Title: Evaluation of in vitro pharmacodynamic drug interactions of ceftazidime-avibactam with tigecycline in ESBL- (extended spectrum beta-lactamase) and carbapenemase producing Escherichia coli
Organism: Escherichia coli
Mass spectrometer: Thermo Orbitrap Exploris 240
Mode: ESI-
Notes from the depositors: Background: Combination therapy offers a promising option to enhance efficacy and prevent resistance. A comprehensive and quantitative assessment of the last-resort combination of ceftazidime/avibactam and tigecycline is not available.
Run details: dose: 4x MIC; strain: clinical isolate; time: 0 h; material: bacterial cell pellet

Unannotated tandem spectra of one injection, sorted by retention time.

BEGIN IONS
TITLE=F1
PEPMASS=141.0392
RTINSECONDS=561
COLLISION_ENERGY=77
59.014 100
END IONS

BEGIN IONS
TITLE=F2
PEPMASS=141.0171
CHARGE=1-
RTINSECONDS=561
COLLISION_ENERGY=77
59.014 100
END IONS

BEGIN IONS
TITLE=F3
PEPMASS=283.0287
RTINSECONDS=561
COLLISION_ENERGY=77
259.020 12
201.026 58
157.037 15
134.864 12
116.882 13
66.975 13
59.014 100
END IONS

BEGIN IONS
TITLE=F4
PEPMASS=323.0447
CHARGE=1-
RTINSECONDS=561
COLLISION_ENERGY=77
299.009 62
280.998 100
238.950 10
200.981 8
197.969 7
178.985 10
154.948 14
133.009 8
76.970 18
END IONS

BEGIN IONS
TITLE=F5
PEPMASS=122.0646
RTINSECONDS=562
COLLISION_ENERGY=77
122.065 28
76.032 100
END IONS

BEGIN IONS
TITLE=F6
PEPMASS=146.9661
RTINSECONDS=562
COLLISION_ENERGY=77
61.988 100
45.994 6
END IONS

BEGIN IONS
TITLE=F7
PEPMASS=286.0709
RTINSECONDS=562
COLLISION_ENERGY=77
268.166 23
249.744 16
122.064 100
76.032 25
END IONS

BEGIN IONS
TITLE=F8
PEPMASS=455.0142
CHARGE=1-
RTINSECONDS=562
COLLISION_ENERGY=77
411.852 9
200.197 8
141.017 84
127.001 73
91.930 9
59.014 100
END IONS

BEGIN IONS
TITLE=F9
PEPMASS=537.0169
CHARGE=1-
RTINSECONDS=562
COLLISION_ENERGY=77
364.835 13
230.200 11
225.178 11
141.017 100
127.002 72
118.867 11
59.014 63
END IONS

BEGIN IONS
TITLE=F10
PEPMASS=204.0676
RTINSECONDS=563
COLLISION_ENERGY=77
122.065 100
76.032 63
59.014 4
END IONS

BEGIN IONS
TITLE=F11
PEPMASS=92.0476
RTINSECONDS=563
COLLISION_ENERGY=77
92.048 100
72.996 3
65.015 4
END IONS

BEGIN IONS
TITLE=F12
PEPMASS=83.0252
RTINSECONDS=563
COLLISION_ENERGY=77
83.025 100
41.015 40
END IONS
